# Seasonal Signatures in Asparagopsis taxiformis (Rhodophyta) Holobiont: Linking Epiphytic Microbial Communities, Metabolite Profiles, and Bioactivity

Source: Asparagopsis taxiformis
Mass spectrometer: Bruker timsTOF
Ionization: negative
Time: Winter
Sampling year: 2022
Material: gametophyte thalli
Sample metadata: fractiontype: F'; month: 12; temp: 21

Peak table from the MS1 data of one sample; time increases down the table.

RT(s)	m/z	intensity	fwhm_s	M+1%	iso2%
25	145.0145	1.2e4	8	-	-
25	178.8443	1.1e4	8	-	-
25	180.8422	1.1e4	8	-	-
25	101.0244	9.2e3	5	-	-
25	286.8389	6.8e3	8	-	-
25	136.9245	6.5e3	10	-	-
27	222.9251	1.6e5	7	-	-
27	224.9230	1.6e5	7	-	-
27	203.0201	1.7e4	7	-	-
27	244.9096	1.3e4	8	-	-
27	246.9077	1.1e4	8	-	-
27	137.0094	7.3e3	9	-	-
29	182.8252	2.6e5	7	-	-
29	180.8272	1.3e5	7	-	-
29	184.8231	1.3e5	7	-	-
29	160.8432	6.2e4	9	-	-
29	284.7339	6.1e4	5	-	-
29	274.8228	5.2e4	5	-	-
29	276.8206	5.2e4	5	-	-
29	177.8696	5.0e4	5	-	-
29	135.0301	4.9e4	10	-	-
29	281.7762	3.6e4	7	-	-
29	279.7782	3.5e4	7	-	-
29	201.9911	3.3e4	7	-	-
29	199.9930	3.3e4	7	-	-
29	162.8411	2.9e4	9	-	-
29	158.8451	2.8e4	9	-	-
29	281.9175	2.7e4	5	-	-
29	247.9794	2.7e4	10	-	-
29	388.6396	2.5e4	5	-	-
29	179.8678	2.4e4	5	-	-
29	175.8716	2.3e4	5	-	-
29	272.8244	2.1e4	7	-	-
29	270.9113	2.1e4	7	-	-
29	282.7357	1.9e4	5	-	-
29	141.0175	1.8e4	7	-	-
29	278.8185	1.7e4	5	-	-
29	248.8151	1.3e4	7	-	-
29	160.9223	1.3e4	7	-	-
29	162.9203	1.3e4	7	-	-
29	118.9988	1.0e4	9	-	-
29	250.8126	9.4e3	7	-	-
29	240.9175	9.0e3	9	-	-
29	223.8580	7.5e3	10	-	-
29	242.8708	6.7e3	7	-	-
29	198.8866	6.5e3	7	-	-
29	196.8892	6.4e3	7	-	-
29	206.9301	6.2e3	7	-	-
29	258.9282	6.1e3	9	-	-
29	138.9224	6.1e3	12	-	-
31	172.8432	1.3e7	7	1	49
31	170.8451	6.5e6	7	1	-
31	126.9051	4.0e6	9	-	-
31	216.8332	3.9e6	7	2	55
31	214.8352	2.0e6	7	2	-
31	112.9857	6.1e5	7	-	-
31	262.8388	6.0e5	7	-	-
31	260.8409	3.1e5	7	-	-
31	264.8368	2.9e5	7	-	-
31	220.8295	2.5e5	5	-	-
31	244.8282	1.7e5	5	-	-
31	128.8934	1.2e5	5	-	-
31	242.8304	9.7e4	7	-	-
31	418.7810	9.3e4	7	8	94
31	262.8222	8.8e4	5	-	-
31	264.8199	8.4e4	5	-	-
31	246.8261	8.4e4	5	-	-
31	222.9076	8.3e4	7	-	-
31	220.9095	7.8e4	7	-	-
31	284.8232	6.5e4	7	-	-
31	228.8135	6.3e4	9	-	-
31	230.8113	6.1e4	9	-	-
31	348.7545	5.6e4	7	-	-
31	270.8439	5.6e4	7	31	48
31	350.7526	5.3e4	7	-	-
31	296.7599	5.3e4	7	-	-
31	342.7651	4.8e4	7	-	-
31	344.7628	4.7e4	7	-	-
31	486.6687	4.4e4	7	-	-
31	346.7377	4.1e4	7	-	-
31	294.7624	4.1e4	7	-	-
31	488.6664	4.1e4	7	-	-
31	204.9144	3.7e4	7	-	-
31	206.9125	3.6e4	7	-	-
31	390.7509	3.5e4	7	-	-
31	218.8490	3.4e4	5	-	-
31	282.8253	3.3e4	7	-	-
31	286.8214	3.3e4	7	-	-
31	416.7829	3.3e4	9	-	-
31	364.7486	3.2e4	7	-	-
31	422.7770	3.2e4	7	-	-
31	366.7470	3.0e4	7	-	-
31	346.7583	3.0e4	7	-	-
31	240.8333	2.9e4	7	-	-
31	484.6706	2.9e4	5	-	-
31	268.8459	2.8e4	7	-	-
31	292.7645	2.8e4	7	-	-
31	130.8907	2.8e4	5	-	-
31	268.8281	2.7e4	7	-	-
31	292.8145	2.7e4	5	-	-
31	240.8734	2.6e4	7	-	-
31	308.8270	2.5e4	7	-	-
31	290.8166	2.5e4	5	-	-
31	310.8250	2.4e4	7	-	-
31	538.6637	2.4e4	7	-	-
31	150.9225	2.3e4	7	-	-
31	238.8761	2.2e4	9	-	-
31	148.9246	2.2e4	7	-	-
31	414.6837	2.1e4	5	-	-
31	334.7252	1.9e4	7	-	-
31	412.7347	1.9e4	5	-	-
31	392.7491	1.9e4	7	-	-
31	388.7527	1.9e4	7	-	-
31	536.6640	1.8e4	5	-	-
31	352.7507	1.8e4	5	-	-
31	399.7864	1.8e4	7	-	-
31	115.0037	1.8e4	9	-	-
31	204.8967	1.7e4	7	-	-
31	340.7670	1.7e4	7	-	-
31	394.7225	1.7e4	5	-	-
31	179.0386	1.7e4	5	-	-
31	401.7845	1.6e4	9	-	-
31	270.8261	1.6e4	7	-	-
31	344.7409	1.6e4	7	-	-
31	238.8351	1.6e4	7	-	-
31	320.8441	1.6e4	7	-	-
31	202.8986	1.5e4	7	-	-
31	540.6623	1.5e4	5	-	-
31	268.8959	1.5e4	7	-	-
31	266.8186	1.5e4	7	-	-
31	320.7395	1.5e4	5	-	-
31	318.7416	1.5e4	5	-	-
31	219.9254	1.4e4	7	-	-
31	142.9174	1.4e4	12	-	-
31	266.8301	1.4e4	7	-	-
31	164.9194	1.4e4	9	-	-
31	140.9194	1.4e4	12	-	-
31	190.9176	1.4e4	7	-	-
31	412.6857	1.3e4	5	-	-
31	188.9195	1.3e4	7	-	-
31	362.7509	1.3e4	7	-	-
31	416.6815	1.3e4	5	-	-
31	302.8336	1.3e4	7	-	-
31	322.8417	1.3e4	7	-	-
31	166.9173	1.2e4	9	-	-
31	342.8287	1.2e4	7	-	-
31	221.9232	1.2e4	5	-	-
31	340.7504	1.2e4	9	-	-
31	238.9206	1.1e4	9	-	-
31	298.9601	9.9e3	5	-	-
31	296.9620	9.8e3	5	-	-
31	392.7257	9.7e3	5	-	-
31	290.7670	9.5e3	7	-	-
31	400.7705	9.2e3	5	-	-
31	316.8324	9.2e3	5	-	-
31	402.7685	9.0e3	5	-	-
31	192.8957	8.9e3	5	-	-
31	190.8978	8.9e3	5	-	-
31	482.6723	8.8e3	5	-	-
31	396.7204	8.6e3	5	-	-
31	100.9880	8.3e3	10	-	-
31	236.9055	8.0e3	11	-	-
31	318.8299	8.0e3	5	-	-
31	340.8306	7.7e3	7	-	-
31	160.9648	7.2e3	9	-	-
31	300.8359	7.1e3	7	-	-
31	403.7820	6.7e3	7	-	-
31	304.8047	6.5e3	5	-	-
31	338.7526	6.5e3	5	-	-
31	346.7789	6.5e3	7	-	-
31	118.9119	6.0e3	12	-	-
31	192.9144	6.0e3	9	-	-
31	194.9123	5.9e3	12	-	-
32	380.7143	1.1e6	15	-	-
32	324.7547	1.1e5	7	-	-
32	326.7525	1.1e5	7	-	-
32	466.7673	6.8e4	10	7	49
32	322.7567	4.2e4	7	-	-
32	328.7504	3.6e4	7	-	-
32	464.7692	3.3e4	8	-	-
32	368.7629	2.7e4	7	-	-
32	181.0542	2.0e4	5	-	-
32	447.7726	1.2e4	13	-	-
32	217.0356	1.0e4	7	-	-
32	185.0094	8.1e3	7	-	-
32	228.8329	8.0e3	8	-	-
32	514.7517	5.9e3	7	-	-
34	188.9055	1.6e4	32	-	-
34	368.7969	7.3e3	8	-	-
34	225.8559	7.2e3	10	-	-
34	312.8233	5.9e3	23	-	-
36	226.8313	6.9e3	31	-	-
39	276.7996	8.9e4	22	-	-
39	201.0257	1.1e4	13	-	-
40	174.9926	2.0e4	24	-	-
40	202.9877	1.0e4	16	-	-
42	217.0034	1.1e5	32	8	2
42	390.6618	6.0e3	17	-	-
43	438.6500	9.2e3	20	-	-
44	436.6497	7.3e3	17	-	-
46	261.8376	1.1e4	12	-	-
49	263.8354	1.1e4	14	-	-
50	309.8237	2.7e4	16	-	-
55	258.8439	7.1e3	29	-	-
62	284.8232	1.1e4	7	-	-
62	282.8251	6.0e3	7	-	-
66	330.8117	7.2e3	8	-	-
233	274.8209	6.0e3	27	-	-
277	144.0455	2.4e4	15	13	-
277	476.6630	1.3e4	10	10	70
277	474.6649	8.6e3	8	-	-
282	304.9322	1.3e4	12	-	-
283	364.7315	7.6e3	16	-	-
284	366.7294	7.1e3	17	-	-
289	242.1767	1.7e4	8	14	-
293	422.8913	6.9e3	8	-	-
295	328.7236	1.1e4	24	-	-
295	184.8231	6.8e3	242	-	-
296	326.7257	9.5e3	23	-	-
296	342.9016	8.6e3	11	-	-
304	564.5981	1.3e4	12	-	-
304	562.6001	1.2e4	15	-	-
304	402.8338	1.0e4	9	-	-
304	560.6015	7.1e3	9	-	-
304	566.5954	6.4e3	11	-	-
306	182.8251	1.3e4	253	-	-
311	348.7367	6.2e3	9	-	-
311	346.7387	6.1e3	9	-	-
315	516.6789	6.1e3	12	-	-
316	239.0780	1.4e4	32	20	-
318	394.7247	1.0e4	8	-	-
318	393.1128	7.3e3	10	-	-
319	180.8272	7.9e3	219	-	-
319	618.5904	6.7e3	25	-	-
322	160.8431	1.2e5	39	-	-
322	370.6750	1.1e5	37	4	-
322	376.6689	2.5e4	37	-	-
323	538.5457	3.1e4	7	-	-
323	540.5439	3.1e4	7	-	-
323	368.6772	2.7e4	40	-	-
323	536.5480	1.6e4	7	-	-
323	542.5419	1.5e4	7	-	-
325	372.6730	1.5e5	39	4	65
325	158.8452	6.5e4	40	-	-
325	162.8411	5.8e4	41	-	-
325	418.2002	4.2e4	9	25	-
325	636.6007	1.7e4	8	13	107
325	634.6032	9.2e3	8	-	-
325	476.7649	8.3e3	8	-	-
325	478.7635	8.1e3	8	-	-
325	640.5971	8.1e3	9	-	-
326	448.6452	6.6e3	15	-	-
326	450.6434	5.9e3	13	-	-
328	482.6738	4.4e4	7	8	63
328	480.6752	2.9e4	7	-	-
328	157.1236	2.1e4	8	-	-
328	486.6702	7.3e3	7	-	-
330	293.1764	7.8e4	8	20	-
330	460.6714	4.5e4	7	-	-
330	462.6693	3.3e4	7	-	-
330	458.6736	3.0e4	7	-	-
330	236.1059	2.6e4	8	18	-
330	221.1550	1.5e4	8	-	-
330	642.5090	1.1e4	8	-	-
330	640.5107	9.8e3	8	-	-
330	598.6852	9.2e3	10	-	-
330	464.6665	9.2e3	7	-	-
330	644.5068	8.0e3	8	-	-
330	456.6755	7.6e3	5	-	-
330	596.6869	6.5e3	10	-	-
332	512.6840	7.6e3	8	-	-
332	164.0719	6.3e3	8	-	-
332	514.6816	6.1e3	10	-	-
333	492.5944	2.2e5	8	5	97
333	490.5964	1.1e5	8	6	-
333	496.5906	1.0e5	8	5	19
333	488.5987	2.2e4	8	-	-
333	412.6685	1.3e4	8	-	-
333	410.6703	8.6e3	8	-	-
333	414.6662	8.1e3	10	-	-
335	452.6633	3.2e4	9	8	67
335	450.6649	2.3e4	7	-	-
335	500.6845	1.2e4	20	-	-
335	502.6827	1.0e4	9	-	-
335	506.6843	8.7e3	7	-	-
335	428.7739	8.3e3	7	-	-
335	426.7762	7.7e3	7	-	-
335	588.6069	7.4e3	7	-	-
335	504.6842	7.2e3	7	-	-
335	586.6101	7.0e3	5	-	-
335	448.6663	6.8e3	6	-	-
335	508.6831	6.5e3	7	-	-
335	522.6703	6.3e3	15	-	-
336	442.6786	6.7e3	8	-	-
336	564.5977	6.2e3	16	-	-
336	562.5994	6.1e3	28	-	-
337	498.6511	9.2e3	9	26	73
337	400.7492	7.5e3	40	-	-
337	402.7472	7.4e3	40	-	-
338	359.9919	7.1e3	8	-	-
341	524.6831	1.6e4	8	-	-
341	496.6310	1.3e4	7	-	-
341	494.6325	1.1e4	8	-	-
341	526.6815	1.0e4	12	-	-
341	400.6680	9.8e3	8	-	-
341	522.6843	9.6e3	5	-	-
341	698.4983	7.7e3	8	-	-
341	498.6293	7.3e3	5	-	-
342	540.6795	1.0e4	11	15	65
342	444.6398	9.3e3	7	-	-
342	538.6814	7.4e3	9	-	-
342	446.6385	6.6e3	7	-	-
344	530.5736	5.7e4	8	9	91
344	528.5756	3.2e4	8	-	-
344	534.5695	2.8e4	8	-	-
344	496.6892	2.4e4	8	-	-
344	664.4931	2.0e4	9	-	-
344	498.6868	1.7e4	8	-	-
344	494.6911	1.7e4	8	-	-
344	662.4949	1.6e4	8	-	-
344	666.4908	1.5e4	9	-	-
344	526.5779	6.8e3	8	-	-
344	660.4970	6.5e3	9	-	-
346	540.5803	5.4e5	8	5	62
346	538.5824	3.6e5	8	5	-
346	536.5844	8.5e4	9	5	-
346	544.5765	8.0e4	9	5	-
346	458.6563	2.0e4	9	-	-
346	460.6544	1.9e4	9	-	-
346	678.6288	1.1e4	9	-	-
346	676.6320	1.1e4	9	-	-
346	456.6583	7.2e3	9	-	-
346	462.6526	6.8e3	6	-	-
346	674.6338	6.0e3	9	-	-
346	380.7452	6.0e3	9	-	-
347	638.5820	7.5e3	7	-	-
347	524.6334	7.1e3	8	-	-
347	228.8134	7.1e3	178	-	-
347	636.5851	6.2e3	7	-	-
347	512.6664	6.1e3	8	-	-
349	468.6578	4.6e4	9	8	61
349	466.6602	2.9e4	9	8	-
349	388.7492	1.3e4	7	-	-
349	390.7469	1.2e4	7	-	-
349	620.6033	9.1e3	7	-	-
349	622.6026	7.6e3	7	-	-
349	472.6535	7.2e3	9	-	-
349	230.8113	6.7e3	170	-	-
350	566.7312	7.8e4	7	17	69
350	564.7330	5.5e4	7	15	-
350	570.7275	1.4e4	5	-	-
350	562.7359	1.3e4	7	-	-
350	431.0473	7.9e3	7	-	-
351	446.6562	1.6e4	9	-	-
351	448.6542	1.5e4	9	-	-
351	546.5896	6.0e3	10	-	-
354	546.5698	8.8e3	5	-	-
354	548.5673	8.7e3	6	-	-
354	512.6495	6.7e3	8	-	-
355	514.6463	2.0e4	8	-	-
355	516.6442	2.0e4	8	-	-
355	578.5952	9.9e3	7	-	-
355	580.5936	9.3e3	7	-	-
355	518.6425	6.5e3	8	-	-
357	582.7262	1.1e4	5	-	-
357	494.8138	8.9e3	7	-	-
357	580.7278	7.3e3	7	-	-
357	584.7241	7.1e3	7	-	-
364	510.6684	1.4e4	6	-	-
364	650.5813	1.2e4	11	-	-
364	512.6668	9.0e3	7	-	-
364	648.5837	8.0e3	15	-	-
364	652.5800	7.8e3	15	-	-
364	195.1392	6.4e3	6	-	-
364	658.6573	6.1e3	6	-	-
365	508.6706	1.0e4	6	-	-
365	522.6692	8.3e3	38	-	-
365	171.1391	6.9e3	7	-	-
366	646.4857	3.1e4	6	-	-
366	648.4840	3.0e4	6	-	-
366	644.4880	1.5e4	6	-	-
366	650.4820	1.4e4	6	-	-
369	572.5024	1.5e4	8	-	-
369	570.5047	1.1e4	8	-	-
369	574.5010	1.0e4	8	-	-
369	188.9395	9.2e3	254	-	-
369	412.6680	8.4e3	7	-	-
369	732.9398	7.6e3	13	25	-
369	624.6545	7.3e3	19	-	-
369	622.6570	6.0e3	19	-	-
370	618.4913	9.8e3	10	-	-
371	698.4985	1.2e4	7	-	-
371	696.5003	9.1e3	7	-	-
371	620.4888	8.8e3	10	-	-
371	700.4970	7.5e3	7	-	-
373	460.6710	2.5e5	6	7	66
373	458.6732	1.7e5	6	7	-
373	464.6668	4.4e4	8	8	-
373	456.6753	4.2e4	8	-	-
373	316.8315	3.6e4	6	-	-
